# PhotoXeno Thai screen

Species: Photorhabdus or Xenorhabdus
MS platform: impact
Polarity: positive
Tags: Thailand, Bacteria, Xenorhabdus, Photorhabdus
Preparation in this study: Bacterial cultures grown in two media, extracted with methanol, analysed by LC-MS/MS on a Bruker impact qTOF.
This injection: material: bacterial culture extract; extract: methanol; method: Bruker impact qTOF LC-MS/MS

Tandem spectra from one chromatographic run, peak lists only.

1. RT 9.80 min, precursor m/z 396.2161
(126.0336, 4) (166.0488, 1)
(172.0401, 5) (193.1322, 1)
(220.0855, 2) (221.0859, 2)
(265.1778, 13) (266.1819, 2)
(267.1884, 1) (396.2183, 100)

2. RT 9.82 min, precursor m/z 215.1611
(114.0901, 6) (142.0409, 6)
(165.0693, 10) (185.0715, 5)
(189.0703, 12) (190.0760, 6)
(191.0856, 100) (192.0933, 33)
(203.0831, 5) (204.0941, 5)

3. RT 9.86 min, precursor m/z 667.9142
(102.0660, 50) (117.0901, 26)
(124.0795, 64) (133.0851, 100)
(146.0928, 38) (155.0986, 26)
(177.1120, 55) (342.2386, 30)
(370.2334, 81) (483.3172, 41)

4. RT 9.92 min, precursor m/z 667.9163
(102.0661, 60) (117.0897, 31)
(124.0798, 53) (133.0853, 100)
(146.0932, 41) (155.0981, 27)
(168.1066, 23) (177.1123, 50)
(221.1379, 22) (356.2176, 21)

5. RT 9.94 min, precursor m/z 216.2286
(103.0547, 10) (115.0512, 10)
(165.0707, 11) (166.0739, 7)
(189.0678, 15) (190.0766, 14)
(191.0851, 100) (192.0913, 28)
(193.0965, 8) (202.0773, 9)

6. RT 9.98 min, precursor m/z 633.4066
(102.0662, 53) (117.0899, 34)
(124.0796, 64) (133.0851, 100)
(146.0931, 40) (155.0985, 25)
(168.1066, 18) (177.1121, 51)
(221.1384, 20) (384.2491, 18)

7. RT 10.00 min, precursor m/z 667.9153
(102.0662, 53) (117.0897, 34)
(124.0795, 57) (133.0851, 100)
(146.0932, 40) (155.0984, 21)
(168.1067, 19) (177.1121, 56)
(221.1380, 20) (370.2336, 21)

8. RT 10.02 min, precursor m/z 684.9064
(102.0662, 47) (117.0899, 28)
(124.0798, 52) (133.0850, 100)
(144.0764, 17) (146.0932, 32)
(155.0986, 17) (177.1125, 44)
(253.1542, 26) (370.2337, 31)

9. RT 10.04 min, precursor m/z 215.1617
(109.9918, 10) (111.0416, 10)
(114.0884, 10) (123.0119, 7)
(126.9657, 9) (165.0691, 14)
(189.0712, 17) (190.0759, 8)
(191.0847, 100) (192.0918, 15)

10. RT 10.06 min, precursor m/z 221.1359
(103.0501, 10) (104.9280, 10)
(115.0531, 10) (165.0666, 29)
(166.0754, 9) (189.0696, 24)
(190.0762, 19) (191.0852, 100)
(192.0929, 50) (193.0989, 10)

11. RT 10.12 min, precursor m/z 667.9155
(102.0662, 23) (124.0796, 26)
(133.0852, 46) (146.0929, 20)
(177.1121, 25) (253.1544, 65)
(271.1654, 39) (342.2389, 28)
(370.2336, 100) (483.3171, 44)

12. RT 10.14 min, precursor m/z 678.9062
(102.0663, 52) (117.0900, 29)
(124.0796, 52) (133.0851, 100)
(146.0936, 35) (155.0987, 27)
(168.1069, 17) (177.1123, 40)
(221.1387, 17) (370.2342, 27)

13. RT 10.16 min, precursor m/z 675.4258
(102.0661, 80) (117.0898, 20)
(124.0797, 72) (133.0850, 100)
(144.0761, 20) (146.0932, 38)
(155.0980, 20) (177.1124, 39)
(253.1545, 24) (370.2331, 24)

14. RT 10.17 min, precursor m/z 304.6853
(100.1113, 29) (105.0689, 100)
(109.0991, 38) (119.0817, 30)
(122.0953, 32) (136.9725, 55)
(175.1140, 26) (259.1566, 28)
(285.1278, 24) (290.2488, 27)

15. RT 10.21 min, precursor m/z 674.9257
(102.0662, 86) (117.0899, 21)
(124.0795, 64) (133.0851, 100)
(144.0760, 12) (146.0929, 36)
(155.0981, 19) (168.1068, 15)
(177.1122, 44) (370.2323, 11)

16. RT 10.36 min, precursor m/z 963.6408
(102.0663, 24) (117.0898, 29)
(124.0792, 22) (133.0851, 100)
(144.0769, 13) (146.0937, 16)
(155.0983, 10) (166.0889, 13)
(177.1120, 33) (608.3790, 13)

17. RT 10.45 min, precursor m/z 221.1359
(115.0528, 10) (118.0401, 10)
(134.9557, 15) (152.0871, 11)
(160.0273, 15) (189.0744, 13)
(191.0846, 100) (191.2168, 10)
(192.0939, 16) (202.0789, 14)

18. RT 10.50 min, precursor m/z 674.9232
(102.0661, 54) (117.0900, 22)
(124.0797, 57) (133.0853, 100)
(146.0930, 36) (155.0986, 25)
(168.1068, 21) (177.1122, 49)
(267.1703, 25) (384.2492, 33)

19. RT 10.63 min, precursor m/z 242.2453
(98.9862, 20) (103.0530, 37)
(105.0693, 100) (106.0722, 42)
(112.9893, 19) (120.0797, 28)
(125.0956, 19) (176.0883, 15)
(192.0961, 19) (194.0392, 15)

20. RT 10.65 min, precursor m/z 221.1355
(95.0842, 17) (101.9504, 9)
(106.0933, 8) (121.0630, 8)
(134.9293, 8) (161.0984, 8)
(189.0718, 8) (190.0764, 13)
(191.0855, 100) (192.0934, 24)
